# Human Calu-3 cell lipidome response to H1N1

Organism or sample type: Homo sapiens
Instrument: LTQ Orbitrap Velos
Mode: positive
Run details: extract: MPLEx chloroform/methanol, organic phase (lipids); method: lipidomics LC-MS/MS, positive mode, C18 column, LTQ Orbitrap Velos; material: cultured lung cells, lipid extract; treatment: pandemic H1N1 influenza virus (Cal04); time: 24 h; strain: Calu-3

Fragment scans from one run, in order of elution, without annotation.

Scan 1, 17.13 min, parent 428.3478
208.795 (15)
269.299 (15)
270.300 (19)
287.247 (6)
288.159 (7)
299.054 (6)
309.261 (8)
318.940 (100)
343.187 (9)
410.290 (12)

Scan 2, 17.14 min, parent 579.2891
117.009 (100)
122.070 (35)
331.127 (19)
359.076 (20)
377.087 (12)
387.188 (38)
415.139 (11)
433.148 (53)
465.174 (34)
515.334 (29)

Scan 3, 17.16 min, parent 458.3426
121.063 (100)
133.084 (58)
147.078 (15)
149.094 (5)
165.089 (51)
177.110 (7)
209.114 (15)
247.202 (31)
291.228 (28)
315.176 (17)

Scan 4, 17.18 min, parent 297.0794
91.053 (100)
95.085 (19)
109.100 (21)
129.069 (16)
167.084 (15)
181.099 (22)
193.099 (45)
205.099 (52)
219.114 (38)
279.229 (40)

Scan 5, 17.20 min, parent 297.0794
137.070 (8)
167.143 (8)
181.079 (14)
193.173 (7)
205.123 (10)
219.021 (100)
237.100 (7)
261.287 (15)
279.153 (91)
280.933 (90)

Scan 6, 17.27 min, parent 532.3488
319.105 (4)
375.168 (100)
431.229 (72)
487.290 (21)
532.343 (3)

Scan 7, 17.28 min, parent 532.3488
389.310 (3)
391.296 (16)
431.237 (26)
487.266 (100)
487.939 (5)
497.323 (4)
514.290 (3)
515.353 (15)

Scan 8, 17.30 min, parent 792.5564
605.671 (17)
606.604 (15)
607.591 (100)
608.415 (10)
705.466 (8)
720.904 (9)
746.500 (6)
774.439 (7)
775.574 (13)
792.548 (15)

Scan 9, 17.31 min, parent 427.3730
95.085 (8)
101.059 (45)
109.100 (5)
111.043 (100)
125.058 (5)
129.053 (82)
143.069 (5)
147.064 (7)
269.207 (19)

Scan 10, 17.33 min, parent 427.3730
111.060 (4)
129.014 (15)
185.066 (4)
269.157 (100)
287.202 (24)
367.164 (4)
409.321 (8)

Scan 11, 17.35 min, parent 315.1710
117.040 (100)
193.057 (17)
195.084 (9)
297.135 (12)

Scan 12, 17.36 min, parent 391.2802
113.131 (27)
148.944 (94)
166.985 (23)
195.059 (4)
261.008 (25)
279.141 (100)
335.177 (3)
373.282 (9)

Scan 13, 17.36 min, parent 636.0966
112.074 (100)
133.084 (9)
172.094 (68)
184.072 (14)
473.306 (8)
517.042 (7)
573.063 (33)
575.250 (24)
576.075 (51)
636.094 (11)

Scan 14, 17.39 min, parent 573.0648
109.064 (92)
127.074 (17)
133.084 (4)
167.978 (9)
184.071 (100)
185.075 (6)
185.988 (4)
511.215 (8)
517.039 (14)
573.065 (41)

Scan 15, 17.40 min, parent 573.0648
184.010 (67)
427.363 (14)
511.221 (23)
514.575 (13)
517.234 (12)
528.415 (12)
554.394 (18)
555.332 (100)
556.438 (13)
564.059 (17)

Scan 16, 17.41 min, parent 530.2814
91.053 (26)
93.069 (18)
95.084 (18)
103.038 (100)
105.069 (22)
119.084 (36)
121.100 (14)
133.100 (22)
157.047 (47)
203.176 (18)

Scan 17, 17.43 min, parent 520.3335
104.106 (40)
113.058 (11)
184.071 (100)
502.323 (7)
520.332 (13)

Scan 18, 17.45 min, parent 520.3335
184.002 (33)
373.145 (4)
502.333 (100)
503.314 (39)
520.330 (4)

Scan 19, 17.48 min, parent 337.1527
147.818 (7)
163.160 (6)
183.104 (5)
259.260 (8)
277.192 (11)
279.249 (12)
302.200 (6)
309.308 (12)
319.268 (100)
320.228 (16)

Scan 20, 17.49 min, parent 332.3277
119.084 (73)
212.235 (20)
214.250 (3)
332.327 (100)

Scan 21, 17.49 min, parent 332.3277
119.006 (66)
136.051 (4)
212.182 (100)
214.211 (27)
290.163 (4)

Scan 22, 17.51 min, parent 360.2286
119.084 (66)
229.920 (31)
231.918 (16)
239.915 (9)
240.266 (10)
269.962 (19)
280.808 (13)
319.854 (10)
320.850 (100)
330.846 (29)

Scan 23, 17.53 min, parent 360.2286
164.147 (23)
275.017 (34)
300.141 (26)
315.181 (99)
316.129 (30)
324.287 (20)
325.203 (57)
341.398 (19)
342.132 (47)
343.194 (100)

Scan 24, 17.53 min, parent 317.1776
91.053 (10)
92.057 (8)
106.085 (6)
117.069 (86)
118.072 (100)
119.075 (30)

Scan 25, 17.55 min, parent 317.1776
117.013 (80)
118.023 (100)
118.985 (27)
122.062 (5)
193.132 (5)
194.016 (27)
195.149 (19)
196.078 (5)
197.144 (4)
299.113 (35)

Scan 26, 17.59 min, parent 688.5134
97.100 (5)
111.115 (4)
117.090 (12)
131.069 (5)
133.084 (100)
177.110 (22)

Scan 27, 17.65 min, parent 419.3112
85.073 (10)
127.048 (47)
148.947 (19)
274.181 (10)
275.101 (100)
293.086 (61)
358.883 (8)
363.170 (6)
401.258 (38)
402.364 (16)

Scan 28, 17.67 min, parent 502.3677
359.158 (3)
361.292 (27)
484.313 (18)
485.396 (100)

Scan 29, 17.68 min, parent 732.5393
117.089 (4)
133.084 (33)
177.110 (10)
184.071 (100)

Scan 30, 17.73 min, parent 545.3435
184.143 (26)
441.120 (34)
459.194 (23)
485.330 (77)
487.451 (59)
500.468 (21)
501.684 (54)
527.342 (100)
528.342 (81)
536.863 (29)

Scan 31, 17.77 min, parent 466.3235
104.106 (34)
124.998 (3)
181.024 (10)
184.071 (16)
240.096 (14)
325.270 (3)
466.323 (100)

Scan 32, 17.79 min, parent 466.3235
125.011 (9)
181.018 (27)
184.160 (34)
240.121 (52)
325.313 (100)
405.992 (11)
407.298 (8)
421.467 (11)
448.322 (40)
449.316 (78)

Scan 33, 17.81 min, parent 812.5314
184.059 (4)
208.036 (69)
454.194 (8)
605.575 (86)
627.654 (78)
645.632 (10)
714.599 (39)
725.544 (100)
794.770 (8)
795.672 (4)

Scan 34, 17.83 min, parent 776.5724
184.069 (6)
591.600 (100)
655.563 (12)
688.892 (6)
691.328 (6)
697.695 (4)
716.403 (5)
748.360 (4)
758.633 (20)
759.595 (38)

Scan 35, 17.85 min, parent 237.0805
116.967 (79)
134.977 (10)
195.034 (100)
237.081 (6)

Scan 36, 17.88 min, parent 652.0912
115.074 (44)
133.084 (8)
143.068 (100)
171.063 (17)
184.071 (19)
245.856 (4)
430.120 (4)
544.862 (4)
547.042 (7)
569.988 (4)

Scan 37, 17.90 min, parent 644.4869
97.100 (4)
117.090 (12)
131.068 (4)
133.084 (100)
177.110 (31)

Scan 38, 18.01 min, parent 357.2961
91.053 (10)
105.032 (15)
115.038 (28)
117.069 (30)
133.063 (13)
227.923 (13)
237.125 (16)
267.965 (31)
316.855 (100)
326.850 (27)

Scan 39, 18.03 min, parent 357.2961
113.112 (13)
114.951 (33)
132.940 (26)
227.041 (20)
237.043 (19)
245.187 (100)
297.022 (5)
315.160 (5)
339.129 (39)
340.221 (5)

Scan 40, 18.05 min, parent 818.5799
510.540 (3)
631.541 (11)
633.665 (100)
687.414 (10)
731.575 (28)
758.718 (5)
774.165 (3)
800.282 (14)
801.526 (36)
809.454 (3)

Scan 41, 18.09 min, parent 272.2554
212.147 (3)
230.192 (6)
242.266 (6)
254.322 (29)
255.204 (100)

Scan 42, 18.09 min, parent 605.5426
95.084 (13)
97.100 (8)
109.100 (11)
111.116 (5)
121.100 (6)
123.115 (6)
135.115 (7)
265.249 (12)
267.265 (6)
605.542 (100)

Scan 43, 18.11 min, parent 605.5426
265.172 (9)
442.345 (6)
531.469 (6)
545.244 (7)
546.365 (12)
547.425 (87)
569.316 (6)
570.387 (5)
587.252 (13)
588.375 (100)

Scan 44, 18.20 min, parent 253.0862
95.084 (16)
108.925 (40)
116.967 (35)
168.982 (100)
193.001 (22)
195.033 (32)
207.208 (18)
229.921 (85)
235.202 (23)
239.916 (21)

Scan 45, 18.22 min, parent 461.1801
147.019 (91)
165.029 (23)
175.050 (17)
193.060 (9)
241.061 (8)
244.994 (15)
321.025 (100)
349.056 (14)
377.087 (51)
405.117 (16)

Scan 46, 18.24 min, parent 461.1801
303.260 (3)
377.298 (4)
401.120 (7)
405.068 (100)
425.274 (4)
443.236 (20)
444.292 (7)
452.535 (6)

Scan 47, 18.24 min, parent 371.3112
101.059 (5)
111.043 (14)
116.967 (15)
129.053 (14)
195.033 (100)
268.946 (7)
310.993 (9)
329.003 (9)
355.065 (3)

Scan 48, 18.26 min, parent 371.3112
128.961 (21)
146.975 (21)
228.126 (9)
241.046 (25)
259.095 (100)
315.109 (12)
328.942 (18)
353.144 (20)
354.227 (20)
355.034 (26)

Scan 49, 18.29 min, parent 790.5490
591.392 (28)
605.589 (100)
607.034 (3)
772.509 (5)
773.653 (28)

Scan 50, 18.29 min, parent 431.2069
95.025 (3)
98.983 (24)
117.069 (5)
161.071 (3)
208.951 (11)
210.947 (5)
225.041 (12)
225.065 (5)
337.189 (2)
431.206 (100)

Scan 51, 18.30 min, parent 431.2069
208.895 (9)
210.887 (5)
224.959 (43)
318.884 (51)
320.848 (100)
327.104 (4)
337.182 (7)
375.098 (9)
385.195 (4)
413.189 (10)

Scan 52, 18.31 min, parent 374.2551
133.003 (13)
239.251 (2)
242.271 (13)
255.222 (4)
319.145 (2)
356.271 (7)
357.244 (6)
358.216 (2)
359.308 (8)
374.252 (100)

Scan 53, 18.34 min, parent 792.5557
547.402 (10)
593.337 (13)
605.598 (13)
607.562 (100)
694.608 (13)
705.481 (38)
748.507 (8)
774.754 (23)
775.640 (32)
792.553 (15)

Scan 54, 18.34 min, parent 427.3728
95.085 (10)
101.059 (73)
105.033 (9)
109.100 (8)
111.043 (100)
123.115 (5)
125.059 (4)
129.053 (34)
314.991 (4)

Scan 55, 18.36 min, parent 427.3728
111.045 (6)
128.966 (14)
185.026 (4)
269.167 (100)
287.170 (24)
327.102 (3)
371.009 (5)
409.264 (9)

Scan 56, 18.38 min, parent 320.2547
138.128 (31)
166.196 (17)
220.158 (15)
221.155 (7)
238.235 (22)
276.109 (6)
288.189 (93)
302.199 (100)
303.048 (10)
320.259 (21)

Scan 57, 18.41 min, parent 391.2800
113.065 (32)
149.005 (94)
167.002 (16)
261.042 (23)
279.096 (100)
373.293 (7)

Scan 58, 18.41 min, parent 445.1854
159.079 (3)
215.140 (7)
223.049 (10)
257.031 (4)
271.203 (12)
279.111 (10)
333.061 (6)
335.173 (5)
389.123 (14)
445.185 (100)

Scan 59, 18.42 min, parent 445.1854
215.047 (13)
241.135 (23)
271.177 (35)
279.030 (14)
333.025 (17)
335.104 (65)
353.217 (5)
389.104 (100)
427.262 (5)
428.842 (5)

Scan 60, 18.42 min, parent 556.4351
111.116 (4)
117.090 (9)
133.084 (100)
177.110 (34)
221.135 (5)
257.244 (11)
301.270 (5)
371.223 (9)
415.279 (83)
539.408 (6)

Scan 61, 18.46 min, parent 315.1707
117.025 (100)
187.142 (4)
193.037 (14)
195.080 (5)
297.129 (21)

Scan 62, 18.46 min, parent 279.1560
95.085 (29)
107.084 (27)
109.100 (27)
121.100 (27)
135.115 (16)
149.021 (100)
201.043 (49)
219.053 (29)
223.048 (26)
261.217 (35)

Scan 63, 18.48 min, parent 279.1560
148.994 (21)
167.021 (12)
167.937 (5)
195.076 (9)
205.036 (100)
219.056 (6)
223.270 (9)
237.034 (9)
243.235 (11)
261.229 (69)

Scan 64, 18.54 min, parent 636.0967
99.043 (27)
99.080 (11)
109.063 (28)
127.074 (100)
141.089 (10)
155.068 (17)
173.078 (10)
184.070 (9)
573.064 (100)
580.223 (8)

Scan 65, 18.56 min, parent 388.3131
105.032 (4)
133.084 (10)
159.079 (5)
223.049 (31)
255.226 (4)
269.244 (100)
279.111 (10)
297.124 (4)
333.062 (9)
359.229 (5)

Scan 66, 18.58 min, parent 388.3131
269.233 (58)
303.317 (4)
328.176 (6)
330.254 (6)
333.147 (8)
352.325 (3)
353.256 (3)
370.211 (22)
371.172 (100)
388.313 (24)

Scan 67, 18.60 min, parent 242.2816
164.099 (14)
184.219 (13)
186.093 (12)
196.250 (13)
200.021 (12)
206.246 (40)
210.261 (14)
224.187 (100)
225.138 (46)
232.794 (15)

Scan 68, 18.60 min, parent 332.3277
91.053 (6)
119.084 (100)
212.235 (19)
214.250 (3)
240.265 (8)
290.244 (5)
332.327 (66)

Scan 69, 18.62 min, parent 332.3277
119.095 (58)
212.201 (100)
240.270 (6)
286.148 (3)
287.034 (4)
290.177 (51)
297.055 (5)
314.246 (21)
315.161 (30)

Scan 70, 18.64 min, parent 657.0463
338.244 (26)
391.153 (65)
572.038 (51)
598.291 (22)
599.586 (37)
600.302 (54)
621.382 (22)
638.494 (36)
639.474 (100)
640.557 (28)

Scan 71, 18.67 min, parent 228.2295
102.113 (13)
107.078 (8)
128.127 (23)
134.076 (9)
151.096 (6)
166.214 (5)
186.088 (7)
193.235 (13)
210.150 (100)
211.189 (96)

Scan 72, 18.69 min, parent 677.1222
515.345 (50)
557.381 (31)
563.075 (36)
592.307 (45)
617.078 (60)
619.159 (29)
620.277 (95)
621.390 (91)
658.602 (100)
659.524 (89)

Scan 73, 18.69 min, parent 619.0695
99.043 (24)
99.079 (12)
109.064 (49)
127.074 (100)
155.068 (10)
173.079 (4)
517.039 (21)
573.065 (66)

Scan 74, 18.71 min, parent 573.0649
109.064 (100)
127.074 (32)
133.084 (4)
167.978 (3)
184.071 (12)
429.231 (7)
511.213 (4)
517.039 (38)
573.064 (59)

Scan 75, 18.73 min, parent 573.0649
488.315 (55)
511.334 (27)
512.225 (17)
513.336 (20)
517.153 (33)
554.254 (24)
555.460 (100)
556.475 (22)
564.117 (37)
564.986 (22)

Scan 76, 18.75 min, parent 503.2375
362.245 (10)
367.314 (12)
415.200 (7)
421.381 (7)
445.281 (9)
471.133 (8)
485.322 (45)
486.317 (100)
493.713 (8)
495.297 (10)

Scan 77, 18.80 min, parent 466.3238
104.106 (30)
124.998 (2)
181.024 (8)
184.071 (11)
240.096 (12)
466.323 (100)

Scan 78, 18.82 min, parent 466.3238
104.030 (67)
181.001 (57)
184.056 (25)
240.022 (93)
325.404 (15)
406.214 (23)
407.299 (19)
421.359 (44)
448.372 (100)
449.366 (70)

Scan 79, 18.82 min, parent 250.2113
105.032 (1)
109.935 (1)
164.918 (3)
199.940 (1)
204.137 (1)
223.974 (6)
232.073 (2)
232.129 (2)
241.984 (13)
250.211 (100)

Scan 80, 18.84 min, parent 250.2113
123.135 (11)
147.162 (6)
161.119 (8)
164.916 (8)
175.999 (7)
190.089 (36)
208.057 (30)
232.215 (100)
233.067 (22)
246.922 (14)

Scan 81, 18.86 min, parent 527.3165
135.025 (3)
191.050 (47)
398.152 (46)
454.204 (42)
510.189 (100)

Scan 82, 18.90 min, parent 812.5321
207.978 (90)
454.222 (5)
605.605 (100)
627.554 (68)
714.507 (52)
725.449 (93)
794.647 (11)
795.567 (11)
803.074 (5)
808.855 (3)

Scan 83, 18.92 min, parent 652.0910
115.074 (52)
125.058 (3)
143.068 (100)
171.063 (25)
547.048 (8)

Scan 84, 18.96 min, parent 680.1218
423.332 (13)
568.131 (13)
594.719 (23)
617.272 (17)
619.503 (22)
624.160 (68)
650.674 (11)
661.528 (21)
662.376 (100)
663.303 (62)

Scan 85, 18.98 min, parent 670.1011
571.588 (40)
585.119 (52)
607.062 (24)
609.443 (85)
611.526 (39)
634.084 (33)
651.348 (100)
652.169 (86)
653.642 (35)
660.730 (30)

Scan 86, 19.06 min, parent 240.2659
150.087 (18)
180.118 (30)
181.177 (40)
183.209 (27)
184.183 (18)
198.935 (22)
204.923 (24)
217.766 (19)
222.144 (100)
223.094 (49)

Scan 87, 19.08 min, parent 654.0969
171.086 (4)
172.036 (4)
173.030 (4)
517.185 (6)
569.147 (5)
623.988 (6)
635.490 (9)
636.182 (15)
637.053 (100)
637.796 (4)

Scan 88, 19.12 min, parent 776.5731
255.284 (9)
520.015 (9)
591.538 (100)
627.437 (14)
634.401 (8)
678.693 (11)
716.271 (10)
732.536 (13)
758.298 (26)
759.297 (18)

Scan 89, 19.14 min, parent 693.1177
183.999 (33)
464.307 (11)
517.369 (27)
518.397 (12)
632.999 (9)
634.759 (8)
674.564 (13)
675.521 (100)
676.450 (15)
684.697 (8)

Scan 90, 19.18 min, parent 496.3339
104.106 (54)
184.071 (100)
313.270 (3)
478.323 (10)
496.334 (22)

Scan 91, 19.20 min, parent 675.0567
184.070 (2)
283.015 (5)
393.331 (1)
562.151 (5)
563.147 (9)
615.033 (3)
618.214 (7)
619.209 (11)
657.045 (36)
675.055 (100)

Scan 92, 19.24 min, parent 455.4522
199.022 (16)
213.145 (22)
227.050 (15)
228.204 (53)
313.232 (15)
314.248 (58)
379.195 (17)
414.246 (15)
437.324 (100)
438.277 (41)

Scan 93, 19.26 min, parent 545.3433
104.106 (9)
146.980 (100)
147.983 (8)
187.094 (3)
283.260 (4)
339.285 (13)
340.288 (46)
362.269 (5)
485.258 (13)
486.261 (85)

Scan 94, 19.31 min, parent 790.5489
265.123 (5)
273.215 (6)
315.227 (3)
562.164 (4)
591.471 (10)
605.523 (77)
772.352 (11)
773.536 (100)

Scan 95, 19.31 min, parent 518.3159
104.106 (56)
146.980 (12)
313.270 (8)
459.243 (100)
518.315 (5)

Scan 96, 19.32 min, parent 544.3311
104.106 (9)
146.980 (63)
339.285 (32)
361.267 (4)
485.258 (100)
544.330 (29)

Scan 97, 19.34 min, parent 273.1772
95.085 (1)
116.967 (7)
212.952 (1)
231.921 (1)
241.058 (1)
255.000 (1)
255.171 (2)
255.207 (1)
273.177 (100)

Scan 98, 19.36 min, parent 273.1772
147.067 (11)
158.121 (32)
161.169 (33)
185.183 (16)
203.132 (19)
213.021 (28)
227.214 (17)
241.133 (18)
244.987 (32)
255.122 (100)

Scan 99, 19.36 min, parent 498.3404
104.106 (42)
105.109 (14)
124.998 (4)
184.071 (100)
185.074 (41)
186.075 (31)
337.021 (5)
365.017 (6)
480.329 (5)
498.338 (4)

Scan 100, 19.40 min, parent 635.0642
143.163 (8)
170.988 (20)
247.967 (11)
535.360 (8)
536.728 (7)
579.518 (7)
591.442 (6)
616.453 (16)
617.510 (100)
622.118 (6)
